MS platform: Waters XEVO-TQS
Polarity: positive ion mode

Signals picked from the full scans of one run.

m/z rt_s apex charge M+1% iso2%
737.321 369 3.1e7 - - -
327.330 374 3.1e7 - - -
612.249 376 3.4e7 - - -
831.666 376 3.2e7 - - -
832.818 378 3.1e7 - - -
730.152 383 3.5e7 - - -
487.557 384 3.7e7 - - -
409.205 391 3.2e7 - - -
459.711 393 3.2e7 - - -
751.978 394 3.1e7 - - -
515.786 394 3.1e7 - - -
734.184 396 3.8e7 - - -
409.013 396 3.1e7 - - -
737.321 396 3.1e7 - - -
327.330 398 3.1e7 - - -
305.628 398 3.0e7 - - -
757.419 399 3.1e7 - - -
736.488 399 3.0e7 - - -
485.764 400 3.6e7 - - -
832.882 400 3.0e7 - - -
487.621 401 3.1e7 - - -
408.885 404 3.2e7 - - -
409.205 406 3.2e7 - - -
409.077 409 3.3e7 - - -
751.914 409 3.2e7 - - -
757.419 410 3.0e7 - - -
831.666 412 3.2e7 - - -
485.764 415 3.3e7 - - -
751.978 415 3.2e7 - - -
832.178 415 2.9e7 - - -
832.882 416 3.0e7 - - -
832.434 416 2.9e7 - - -
760.171 418 3.3e7 - - -
832.626 418 2.9e7 - - -
612.249 419 3.2e7 - - -
686.371 422 3.3e7 - - -
737.385 425 3.0e7 - - -
459.711 426 3.1e7 - - -
515.786 427 3.1e7 - - -
752.106 430 3.0e7 - - -
751.978 431 3.5e7 - - -
737.321 432 3.2e7 - - -
832.882 436 3.1e7 - - -
734.184 439 3.6e7 - - -
736.488 439 3.4e7 - - -
832.946 439 3.2e7 - - -
487.621 442 3.5e7 - - -
686.371 443 3.0e7 - - -
832.178 446 3.2e7 - - -
327.330 446 3.1e7 - - -
485.764 448 3.3e7 - - -
832.882 454 3.2e7 - - -
408.949 454 3.1e7 - - -
408.885 454 3.0e7 - - -
751.978 455 3.1e7 - - -
409.205 456 3.5e7 - - -
409.141 456 3.2e7 - - -
327.330 457 3.0e7 - - -
831.602 458 3.2e7 - - -
832.434 459 2.9e7 - - -
459.711 466 3.1e7 - - -
832.754 468 3.1e7 - - -
760.171 470 3.3e7 - - -
751.722 471 3.4e7 - - -
730.152 472 3.5e7 - - -
712.486 473 3.1e7 - - -
734.184 474 3.7e7 - - -
737.449 474 3.2e7 - - -
831.602 475 3.3e7 - - -
832.946 475 3.0e7 - - -
736.488 479 3.1e7 - - -
832.818 480 3.0e7 - - -
359.594 481 4.6e7 - - -
751.594 483 3.7e7 - - -
751.786 483 3.2e7 - - -
409.269 483 2.9e7 - - -
459.711 487 3.2e7 - - -
716.390 488 2.9e7 - - -
409.141 489 3.2e7 - - -
736.488 489 3.2e7 - - -
737.385 495 3.0e7 - - -
751.658 498 3.1e7 - - -
305.628 498 3.0e7 - - -
734.184 500 3.2e7 - - -
751.722 501 3.0e7 - - -
686.371 504 3.3e7 - - -
487.621 506 3.1e7 - - -
485.764 507 3.7e7 - - -
760.171 507 3.2e7 - - -
831.666 508 3.3e7 - - -
832.242 508 2.8e7 - - -
832.818 509 2.9e7 - - -
831.602 514 3.3e7 - - -
409.077 515 3.0e7 - - -
409.205 515 3.0e7 - - -
408.885 515 2.9e7 - - -
409.269 516 3.2e7 - - -
409.013 520 3.1e7 - - -
712.486 522 3.2e7 - - -
832.626 523 3.0e7 - - -
734.184 524 2.9e7 - - -
515.786 527 3.4e7 - - -
757.419 527 3.2e7 - - -
409.141 527 3.2e7 - - -
832.882 527 3.0e7 - - -
535.885 527 2.8e7 - - -
832.818 528 3.0e7 - - -
359.594 529 3.7e7 - - -
760.171 529 3.4e7 - - -
751.786 529 3.1e7 - - -
751.658 532 3.1e7 - - -
485.764 533 3.6e7 - - -
736.488 535 3.0e7 - - -
831.602 536 3.0e7 - - -
832.178 538 3.3e7 - - -
409.013 540 3.3e7 - - -
459.711 540 3.1e7 - - -
832.498 541 3.3e7 - - -
832.754 541 3.3e7 - - -
327.330 545 3.2e7 - - -
730.152 547 4.4e7 - - -
734.184 547 3.5e7 - - -
737.321 547 3.3e7 - - -
832.242 552 3.0e7 - - -
409.269 554 3.1e7 - - -
832.690 554 3.1e7 - - -
409.077 556 3.4e7 - - -
751.594 556 3.2e7 - - -
409.141 556 3.1e7 - - -
751.722 556 3.1e7 - - -
760.235 556 3.0e7 - - -
832.818 557 3.0e7 - - -
730.152 559 3.6e7 - - -
760.171 559 3.2e7 - - -
409.205 560 3.2e7 - - -
459.711 561 3.2e7 - - -
736.488 561 3.1e7 - - -
751.658 565 3.2e7 - - -
487.621 567 3.2e7 - - -
327.330 568 3.4e7 - - -
757.419 571 3.2e7 - - -
737.385 572 3.1e7 - - -
832.562 572 2.9e7 - - -
409.141 578 3.4e7 - - -
751.786 580 3.2e7 - - -
751.594 580 3.1e7 - - -
832.818 585 3.0e7 - - -
327.330 587 3.0e7 - - -
459.711 591 3.2e7 - - -
612.313 592 2.9e7 - - -
